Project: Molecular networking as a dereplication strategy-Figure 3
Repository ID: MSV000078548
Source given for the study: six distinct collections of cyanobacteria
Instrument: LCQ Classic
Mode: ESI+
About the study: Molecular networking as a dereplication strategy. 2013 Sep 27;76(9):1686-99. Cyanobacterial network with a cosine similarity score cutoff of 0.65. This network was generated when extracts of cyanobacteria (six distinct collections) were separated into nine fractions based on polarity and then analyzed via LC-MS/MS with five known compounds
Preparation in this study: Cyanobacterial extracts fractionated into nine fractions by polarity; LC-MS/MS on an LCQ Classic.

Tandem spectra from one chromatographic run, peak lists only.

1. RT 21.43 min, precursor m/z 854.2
m/z, Abundance %
397.0, 8
434.9, 5
508.7, 26
526.8, 23
584.2, 11
585.0, 11
592.1, 10
594.1, 4
612.0, 100
642.1, 50
665.0, 4
721.0, 5
725.2, 8
727.2, 39
738.5, 6
739.1, 59
739.8, 4
769.2, 16
792.3, 9
810.1, 26
826.2, 16
836.1, 6

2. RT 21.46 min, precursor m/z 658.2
m/z, Abundance %
497.1, 4
537.0, 7
537.9, 4
558.0, 6
570.2, 4
596.2, 5
597.1, 22
598.1, 63
599.1, 5
614.3, 5
615.4, 5
620.9, 5
626.1, 24
629.2, 24
630.2, 95
631.1, 10
634.2, 11
635.7, 11
636.4, 24
637.5, 100
638.3, 98
658.1, 80

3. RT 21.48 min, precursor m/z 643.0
m/z, Abundance %
481.2, 2
482.2, 3
519.8, 2
521.0, 7
521.7, 6
522.4, 3
540.8, 1
541.8, 1
580.3, 2
581.8, 2
583.1, 100
584.2, 1
610.2, 2
611.1, 4
614.0, 1
615.1, 4
623.0, 1
643.1, 12

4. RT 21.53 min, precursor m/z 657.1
m/z, Abundance %
582.3, 5
583.3, 7
597.1, 65
608.8, 3
612.7, 7
613.9, 8
614.7, 7
617.3, 3
618.7, 5
619.5, 6
621.0, 9
622.1, 26
623.2, 43
625.1, 14
629.1, 79
633.2, 4
634.4, 4
635.7, 23
636.8, 100
637.4, 58
638.2, 3
657.1, 80

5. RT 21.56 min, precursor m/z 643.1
m/z, Abundance %
481.1, 1
482.3, 6
514.0, 1
514.8, 1
518.7, 1
520.8, 4
521.8, 4
522.5, 6
541.1, 2
542.1, 1
581.3, 2
583.1, 100
584.3, 1
610.9, 5
615.1, 2
643.1, 11

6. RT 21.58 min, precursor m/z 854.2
m/z, Abundance %
397.0, 5
510.9, 7
526.9, 6
537.1, 4
550.4, 4
567.9, 5
574.1, 7
584.1, 4
584.9, 7
591.7, 5
594.0, 9
612.1, 100
641.3, 5
642.0, 41
659.3, 8
727.1, 34
739.1, 51
753.1, 5
769.2, 15
810.3, 26
826.2, 15
836.1, 5

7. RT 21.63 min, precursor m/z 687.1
m/z, Abundance %
585.1, 3
587.2, 6
613.1, 88
614.0, 3
617.6, 3
619.3, 10
623.0, 6
625.1, 5
630.0, 14
636.1, 15
637.1, 7
639.7, 4
641.0, 64
655.2, 2
659.1, 74
661.3, 4
662.3, 22
663.3, 100
669.1, 73
683.4, 2
684.5, 2
687.1, 27

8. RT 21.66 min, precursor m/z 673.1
m/z, Abundance %
498.0, 3
572.7, 2
581.1, 2
598.0, 45
599.0, 62
600.0, 5
613.0, 3
616.1, 2
621.4, 2
626.1, 2
627.1, 9
628.1, 1
629.0, 1
640.7, 3
642.9, 2
644.1, 7
645.2, 8
654.2, 1
655.0, 100
662.7, 1
673.1, 14

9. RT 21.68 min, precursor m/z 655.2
m/z, Abundance %
495.3, 2
519.0, 2
521.0, 6
581.1, 16
583.1, 3
590.7, 2
593.1, 1
598.0, 2
609.0, 8
613.5, 2
614.4, 1
615.3, 2
617.2, 3
618.0, 2
619.4, 18
620.9, 100
621.6, 20
622.4, 3
626.9, 1
636.9, 4
650.5, 2
655.2, 8

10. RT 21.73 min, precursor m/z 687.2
m/z, Abundance %
550.2, 7
563.0, 7
569.2, 11
585.3, 13
587.1, 13
601.2, 7
613.1, 70
619.2, 11
623.3, 13
629.9, 10
636.1, 28
637.1, 40
641.1, 50
652.8, 12
659.1, 49
660.1, 21
662.3, 23
663.2, 100
669.1, 76
684.6, 7
685.5, 10
687.0, 32

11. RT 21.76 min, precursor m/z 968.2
m/z, Abundance %
424.7, 1
456.1, 1
538.0, 1
572.2, 1
577.1, 1
579.2, 1
591.3, 1
696.6, 1
699.0, 50
700.1, 26
759.1, 1
814.1, 13
815.1, 9
831.5, 3
842.2, 1
853.2, 6
854.2, 2
885.2, 1
900.4, 2
918.1, 1
951.0, 3
968.3, 100

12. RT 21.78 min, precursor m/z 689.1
m/z, Abundance %
295.9, 6
416.5, 5
426.6, 13
552.2, 5
570.1, 6
598.3, 5
602.3, 8
606.1, 12
609.5, 6
614.9, 86
620.2, 7
621.1, 10
642.5, 23
643.3, 12
656.3, 5
659.8, 13
661.1, 9
663.8, 9
665.3, 9
671.1, 100
674.4, 11
689.3, 52

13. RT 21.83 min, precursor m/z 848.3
m/z, Abundance %
490.0, 3
551.1, 3
577.6, 1
579.1, 5
580.1, 2
597.2, 7
598.2, 3
605.2, 1
606.3, 2
607.2, 1
693.5, 1
694.2, 98
695.2, 35
706.3, 2
708.1, 2
711.1, 1
732.7, 2
734.0, 1
751.1, 2
830.3, 2
846.4, 2
848.3, 100

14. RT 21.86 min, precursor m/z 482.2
m/z, Abundance %
296.7, 1
351.9, 5
353.5, 12
370.0, 4
385.1, 2
394.3, 1
405.9, 1
407.9, 77
409.4, 5
413.2, 3
414.4, 4
420.8, 2
422.1, 100
423.0, 3
444.0, 14
446.0, 12
447.2, 2
450.0, 31
451.2, 2
482.2, 11

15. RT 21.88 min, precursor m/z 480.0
m/z, Abundance %
336.2, 2
350.0, 2
353.6, 2
370.1, 6
383.6, 2
384.2, 10
406.0, 32
412.4, 1
419.5, 11
420.1, 100
444.0, 33
448.1, 44
462.9, 1
479.9, 9

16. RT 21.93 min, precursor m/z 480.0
m/z, Abundance %
349.9, 2
384.1, 7
406.2, 2
412.2, 4
420.1, 100
424.3, 2
444.0, 25
445.1, 3
448.0, 29
480.1, 7

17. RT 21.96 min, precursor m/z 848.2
m/z, Abundance %
578.3, 1
579.1, 1
592.9, 2
597.1, 5
598.1, 1
607.4, 1
622.2, 2
678.1, 2
694.2, 100
695.1, 37
733.2, 2
752.5, 2
779.6, 3
830.3, 5
848.2, 63

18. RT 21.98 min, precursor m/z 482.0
m/z, Abundance %
386.1, 3
407.8, 1
413.1, 2
413.8, 1
421.1, 10
422.1, 100
444.1, 10
445.0, 5
446.1, 9
446.8, 2
448.8, 7
450.1, 30
482.0, 5

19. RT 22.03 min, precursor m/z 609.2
m/z, Abundance %
485.1, 1
515.3, 2
531.2, 27
541.1, 1
549.2, 2
559.1, 9
563.2, 6
577.1, 7
591.1, 100
609.1, 26

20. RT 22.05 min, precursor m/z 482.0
m/z, Abundance %
352.2, 1
384.1, 3
386.3, 2
408.2, 1
412.3, 5
420.8, 7
422.0, 100
444.0, 13
446.0, 14
448.9, 1
450.1, 38
482.0, 4

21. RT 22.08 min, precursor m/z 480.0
m/z, Abundance %
238.9, 3
301.0, 4
350.1, 2
384.1, 9
412.1, 5
420.1, 100
443.9, 16
448.0, 52
451.1, 2
480.3, 9

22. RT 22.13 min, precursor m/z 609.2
m/z, Abundance %
515.2, 3
531.2, 26
549.2, 2
559.1, 11
563.2, 5
577.2, 6
591.1, 100
609.2, 22

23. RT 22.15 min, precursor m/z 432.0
m/z, Abundance %
143.7, 2
161.8, 2
336.4, 1
372.1, 100
396.1, 13
399.4, 4
400.1, 34
432.0, 12

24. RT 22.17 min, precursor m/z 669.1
m/z, Abundance %
283.1, 2
444.2, 1
453.9, 6
542.6, 4
557.2, 2
583.4, 2
590.7, 3
600.9, 13
609.0, 6
617.4, 2
619.0, 2
627.3, 5
633.0, 82
636.9, 8
639.9, 2
641.2, 28
651.0, 100
669.2, 11

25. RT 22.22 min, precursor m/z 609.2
m/z, Abundance %
515.2, 4
531.2, 23
549.1, 2
559.1, 8
563.2, 2
577.1, 6
591.1, 100
609.1, 24

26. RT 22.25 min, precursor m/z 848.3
m/z, Abundance %
344.9, 1
485.0, 2
507.5, 1
514.3, 1
551.4, 1
574.8, 1
578.8, 6
592.9, 3
597.0, 2
598.2, 5
605.9, 4
607.2, 3
644.3, 1
694.2, 100
695.2, 46
721.4, 2
751.1, 4
780.5, 1
829.8, 1
848.3, 98

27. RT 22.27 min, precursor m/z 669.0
m/z, Abundance %
355.1, 4
429.0, 4
454.1, 3
471.8, 8
497.1, 2
499.8, 2
532.2, 20
540.4, 2
591.1, 7
597.2, 5
601.0, 45
607.2, 3
619.0, 14
632.9, 100
637.1, 25
640.1, 4
641.5, 7
650.2, 21
651.1, 41
669.2, 2

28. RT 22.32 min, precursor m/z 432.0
m/z, Abundance %
161.8, 1
301.7, 1
372.2, 100
396.0, 4
400.2, 35
432.1, 23

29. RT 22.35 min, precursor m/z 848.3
m/z, Abundance %
416.2, 2
490.3, 1
572.7, 1
579.0, 3
597.1, 4
602.3, 1
668.5, 4
694.2, 100
695.1, 40
733.1, 2
761.0, 1
780.3, 1
802.3, 2
828.9, 2
829.9, 3
831.0, 3
848.3, 57

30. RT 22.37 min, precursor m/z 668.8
m/z, Abundance %
464.6, 17
470.6, 14
480.7, 9
513.1, 9
581.3, 45
583.0, 19
584.8, 21
587.1, 15
591.3, 27
601.0, 54
609.2, 10
617.9, 23
618.7, 12
636.4, 33
651.0, 100

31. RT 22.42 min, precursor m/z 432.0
m/z, Abundance %
302.0, 2
336.1, 1
372.1, 100
396.0, 11
400.1, 28
432.1, 24

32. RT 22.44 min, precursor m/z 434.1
m/z, Abundance %
336.2, 1
337.3, 1
364.1, 1
372.5, 4
373.3, 14
374.2, 100
396.1, 10
397.0, 2
398.1, 1
401.1, 7
402.1, 31
432.4, 2
434.1, 15

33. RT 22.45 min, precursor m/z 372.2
m/z, Abundance %
336.3, 11
337.3, 1
372.2, 100

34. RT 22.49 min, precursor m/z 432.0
m/z, Abundance %
161.9, 2
302.1, 1
336.3, 5
364.2, 2
371.5, 1
372.1, 100
396.1, 26
400.1, 39
432.1, 14

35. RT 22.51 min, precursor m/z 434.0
m/z, Abundance %
336.2, 3
337.3, 1
372.3, 3
373.2, 26
374.1, 100
396.1, 23
397.1, 9
398.1, 3
401.2, 12
402.1, 41
434.1, 7

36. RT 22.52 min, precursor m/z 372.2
m/z, Abundance %
334.8, 1
336.3, 41
337.3, 6
372.2, 100

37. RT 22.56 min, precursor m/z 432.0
m/z, Abundance %
302.0, 2
336.3, 5
364.3, 2
372.1, 100
396.1, 33
400.1, 41
432.1, 10

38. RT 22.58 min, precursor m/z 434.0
m/z, Abundance %
304.0, 3
336.1, 3
337.2, 2
364.1, 2
372.1, 2
373.2, 34
374.1, 100
396.1, 36
397.1, 9
398.0, 5
401.2, 11
402.1, 45
434.1, 13

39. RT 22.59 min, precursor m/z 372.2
m/z, Abundance %
336.2, 67
337.2, 8
372.2, 100

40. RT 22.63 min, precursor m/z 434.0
m/z, Abundance %
336.3, 3
364.2, 1
372.2, 2
373.1, 16
374.1, 100
396.1, 26
397.2, 5
398.1, 3
401.2, 9
402.1, 26
434.1, 6

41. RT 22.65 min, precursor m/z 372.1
m/z, Abundance %
335.5, 3
336.2, 100
337.2, 8
372.2, 73

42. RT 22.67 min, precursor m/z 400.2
m/z, Abundance %
299.8, 1
338.1, 1
364.2, 100
365.2, 28
366.9, 1
375.9, 2
400.1, 34

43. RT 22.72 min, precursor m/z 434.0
m/z, Abundance %
336.3, 4
364.2, 2
365.2, 2
372.2, 1
373.2, 20
374.1, 100
396.1, 29
397.3, 7
398.1, 6
401.2, 7
402.1, 42
434.0, 6

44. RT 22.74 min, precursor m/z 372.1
m/z, Abundance %
328.9, 2
336.2, 88
337.2, 18
372.1, 100

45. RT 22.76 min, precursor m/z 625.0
m/z, Abundance %
323.2, 4
356.8, 3
388.1, 10
414.0, 2
420.5, 5
474.0, 3
484.9, 5
506.2, 3
518.9, 2
519.8, 3
521.2, 22
531.4, 2
537.6, 32
538.2, 71
547.2, 7
563.1, 3
565.1, 71
566.0, 12
575.0, 2
581.1, 45
607.1, 100
625.3, 19

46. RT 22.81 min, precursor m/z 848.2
m/z, Abundance %
551.0, 1
551.9, 2
578.9, 4
580.0, 2
597.3, 4
607.3, 2
651.0, 1
694.2, 100
695.2, 36
711.8, 1
732.5, 2
759.3, 2
779.6, 1
830.2, 5
831.5, 2
848.3, 55

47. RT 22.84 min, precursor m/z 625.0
m/z, Abundance %
342.9, 3
352.5, 11
420.5, 10
521.1, 8
537.1, 9
538.1, 100
547.2, 20
556.4, 2
565.3, 46
566.1, 4
573.9, 2
575.2, 2
579.0, 4
581.1, 30
592.0, 6
606.0, 21
607.1, 56
610.0, 2

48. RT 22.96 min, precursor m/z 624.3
m/z, Abundance %
311.2, 4
412.6, 6
532.1, 26
560.4, 3
562.1, 3
565.3, 8
606.0, 46
624.5, 100

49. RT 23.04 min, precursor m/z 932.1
m/z, Abundance %
270.0, 3
331.1, 2
358.9, 18
549.9, 100
573.6, 5
574.3, 13
610.4, 6
662.8, 89
670.9, 2
683.4, 6
727.3, 2
796.2, 9
799.2, 5
872.0, 3
882.9, 2
901.3, 4
913.8, 15

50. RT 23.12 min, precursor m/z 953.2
m/z, Abundance %
270.1, 4
358.9, 8
396.0, 2
397.0, 33
443.9, 26
488.3, 2
495.1, 4
510.0, 3
571.0, 44
577.3, 18
594.6, 5
595.3, 18
610.1, 3
680.3, 3
684.1, 9
756.6, 2
800.1, 13
838.1, 4
880.4, 4
884.2, 2
885.3, 5
935.2, 100

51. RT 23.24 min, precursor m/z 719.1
m/z, Abundance %
585.0, 2
586.1, 2
612.0, 2
629.9, 4
631.1, 16
632.2, 10
644.3, 2
652.3, 2
653.4, 2
658.1, 3
659.1, 5
660.2, 1
666.5, 2
668.1, 3
669.3, 2
670.1, 2
671.0, 19
672.0, 100
673.1, 73
690.1, 16
691.1, 15
719.0, 4

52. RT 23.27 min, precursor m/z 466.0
m/z, Abundance %
336.0, 1
406.1, 100
430.1, 1
434.1, 37
466.1, 10

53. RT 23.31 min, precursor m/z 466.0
m/z, Abundance %
336.1, 2
406.1, 100
430.1, 1
434.1, 37
466.0, 15

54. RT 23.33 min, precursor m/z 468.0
m/z, Abundance %
406.3, 2
407.2, 14
408.1, 100
435.1, 4
436.1, 35
468.0, 4

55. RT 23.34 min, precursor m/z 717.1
m/z, Abundance %
557.0, 1
584.1, 2
611.3, 2
624.1, 1
629.0, 9
630.1, 9
643.2, 4
650.3, 1
651.4, 4
654.8, 1
657.1, 6
658.1, 4
667.2, 2
668.3, 4
669.3, 7
670.1, 10
671.1, 100
689.0, 22
704.7, 2
706.1, 2

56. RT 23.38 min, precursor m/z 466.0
m/z, Abundance %
335.9, 2
392.2, 1
406.1, 100
430.1, 1
434.1, 37
466.0, 11

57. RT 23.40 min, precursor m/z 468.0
m/z, Abundance %
406.3, 2
407.2, 13
408.1, 100
435.2, 4
436.1, 32
468.1, 3

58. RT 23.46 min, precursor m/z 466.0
m/z, Abundance %
336.1, 1
406.1, 100
430.0, 2
434.1, 29
466.0, 16

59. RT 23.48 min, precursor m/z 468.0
m/z, Abundance %
406.3, 2
407.2, 8
408.1, 100
435.2, 3
436.1, 27
468.0, 4

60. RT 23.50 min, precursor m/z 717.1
m/z, Abundance %
539.1, 1
557.0, 5
585.1, 22
599.2, 2
607.5, 1
625.0, 2
625.9, 2
629.0, 20
630.1, 2
643.1, 2
644.1, 1
645.1, 4
657.2, 2
658.0, 100
671.1, 44
675.0, 1
684.1, 1
684.9, 2
688.0, 8
689.0, 13
717.1, 1

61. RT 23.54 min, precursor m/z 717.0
m/z, Abundance %
539.2, 1
557.0, 5
579.5, 1
585.1, 17
599.2, 3
625.2, 4
629.0, 15
643.0, 1
645.1, 3
658.0, 100
671.1, 39
685.1, 6
687.4, 1
688.0, 9
689.1, 13
699.1, 1
717.0, 4

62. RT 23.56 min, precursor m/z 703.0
m/z, Abundance %
571.2, 66
616.1, 61
617.0, 1
625.2, 2
629.2, 7
642.4, 2
643.0, 86
644.0, 79
646.7, 1
650.3, 1
651.2, 2
655.7, 1
656.4, 2
657.1, 100
659.0, 4
664.3, 1
667.1, 3
675.1, 11
684.9, 2
693.3, 2
703.3, 2

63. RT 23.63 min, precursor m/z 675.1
m/z, Abundance %
555.4, 3
613.7, 1
615.1, 8
624.4, 1
630.9, 2
631.9, 3
632.5, 1
643.0, 3
647.0, 6
651.0, 1
652.2, 2
653.1, 4
654.1, 22
655.1, 100
656.2, 7
657.2, 2
662.9, 1
664.5, 2
672.9, 1
675.0, 12
